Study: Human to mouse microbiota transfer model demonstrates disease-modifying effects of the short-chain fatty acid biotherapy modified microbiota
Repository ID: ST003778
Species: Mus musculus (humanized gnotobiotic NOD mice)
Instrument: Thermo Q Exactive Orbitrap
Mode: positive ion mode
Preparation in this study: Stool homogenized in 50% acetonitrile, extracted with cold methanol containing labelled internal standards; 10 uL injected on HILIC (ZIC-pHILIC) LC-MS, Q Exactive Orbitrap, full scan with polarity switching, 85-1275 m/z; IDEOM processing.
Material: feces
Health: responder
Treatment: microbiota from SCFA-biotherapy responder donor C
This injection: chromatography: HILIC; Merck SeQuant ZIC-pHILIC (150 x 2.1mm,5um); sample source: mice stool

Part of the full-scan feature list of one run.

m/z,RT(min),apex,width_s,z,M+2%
530.2864,3.78,9.7e5,21,-,-
570.3585,3.79,2.6e6,42,-,-
550.3430,3.79,2.5e6,22,-,-
316.3215,3.79,1.9e6,54,-,-
396.2753,3.79,1.4e6,34,-,-
475.3427,3.79,1.3e6,57,-,-
499.2879,3.79,1.2e6,22,-,-
237.1853,3.79,1.0e6,31,-,-
596.3451,3.79,9.4e5,10,-,-
849.3707,3.81,1.4e6,56,-,-
95.0855,3.81,9.5e5,26,-,-
346.1687,3.82,3.2e6,23,-,-
369.2636,3.82,2.6e6,61,-,-
445.2898,3.82,2.0e6,12,-,-
319.1911,3.82,1.6e6,32,-,-
404.3014,3.82,1.6e6,23,-,-
364.3429,3.82,1.2e6,16,-,-
425.3782,3.82,1.1e6,8,-,-
448.3432,3.84,9.6e5,32,-,-
518.6652,3.84,9.3e5,7,-,-
287.2222,3.85,2.7e6,31,-,-
371.2792,3.85,2.4e6,61,-,-
411.3271,3.85,1.1e6,35,-,-
506.3598,3.87,3.6e6,55,1,-
158.1544,3.87,3.1e6,20,-,-
518.3275,3.87,2.3e6,35,-,-
633.3535,3.87,2.0e6,34,-,-
402.2862,3.87,1.4e6,30,-,-
614.3862,3.87,1.3e6,33,-,-
558.3016,3.87,1.1e6,30,-,-
233.1541,3.89,3.0e6,61,-,-
541.2664,3.89,2.2e6,18,-,-
517.3324,3.89,1.6e6,18,-,-
574.4003,3.89,9.5e5,6,-,-
587.3077,3.89,9.1e5,12,-,-
514.3731,3.90,9.1e5,11,-,-
414.1969,3.90,9.0e5,6,-,-
268.2274,3.92,4.1e6,60,-,-
465.3182,3.92,2.6e6,54,-,-
561.2927,3.92,1.5e6,30,-,-
838.6738,3.92,1.5e6,46,-,-
559.3131,3.92,1.1e6,14,-,-
221.1542,3.92,1.1e6,13,-,-
255.1597,3.92,1.0e6,11,-,-
634.3562,3.92,9.3e5,14,-,-
683.5444,3.92,9.3e5,20,-,-
484.2687,3.93,4.8e6,27,-,-
489.3115,3.93,4.4e6,27,-,-
151.0968,3.93,3.8e6,23,-,-
300.2900,3.93,2.2e6,70,-,-
321.2429,3.93,2.1e6,77,-,-
457.3329,3.93,2.0e6,67,-,-
680.4239,3.93,1.5e6,51,-,-
358.2703,3.93,1.5e6,15,-,-
145.1226,3.93,1.4e6,13,-,-
378.2382,3.93,1.2e6,16,-,-
658.9146,3.93,1.1e6,24,-,-
530.3712,3.93,1.1e6,19,-,-
406.2342,3.93,9.6e5,14,-,-
228.1963,3.95,4.5e6,26,-,-
525.2722,3.95,1.7e6,24,-,-
149.0966,3.95,9.9e5,56,-,-
546.3560,3.96,1.4e6,34,-,-
511.3615,3.96,1.3e6,13,-,-
361.2380,3.96,1.2e6,35,-,-
293.2846,3.96,1.1e6,19,-,-
89.0598,3.96,1.0e6,8,-,-
828.5156,3.96,9.7e5,24,-,-
478.2934,3.98,5.2e6,49,1,-
253.2168,3.98,2.0e6,22,-,-
431.3156,3.98,1.9e6,68,-,-
133.0862,3.98,1.5e6,23,-,-
598.5397,3.98,1.1e6,17,-,-
470.2537,3.98,1.1e6,10,-,-
341.2108,3.98,9.7e5,17,-,-
872.5430,3.98,9.6e5,14,-,-
247.1545,3.98,9.4e5,14,-,-
436.2449,3.99,1.2e6,43,-,-
423.2750,3.99,1.2e6,34,-,-
464.2419,3.99,1.2e6,19,-,-
267.1595,3.99,1.1e6,14,-,-
724.4517,3.99,1.1e6,11,-,-
269.2302,3.99,9.9e5,14,-,-
289.2380,4.01,2.3e6,16,-,-
550.3875,4.01,1.5e6,37,-,-
467.3039,4.01,1.2e6,33,-,-
349.2377,4.01,1.1e6,54,-,-
135.1171,4.01,1.0e6,56,-,-
589.3025,4.02,2.7e6,23,-,-
533.2967,4.02,2.6e6,21,-,-
553.3404,4.02,2.6e6,34,-,-
344.1531,4.02,2.0e6,33,-,-
508.3733,4.02,1.8e6,40,-,-
563.2663,4.02,1.6e6,59,-,-
652.4127,4.02,1.1e6,23,-,-
584.3276,4.02,1.0e6,31,-,-
482.3607,4.04,4.3e6,46,-,-
544.3414,4.04,3.0e6,48,-,-
271.2275,4.04,2.7e6,21,-,-
424.2821,4.04,2.3e6,18,-,-
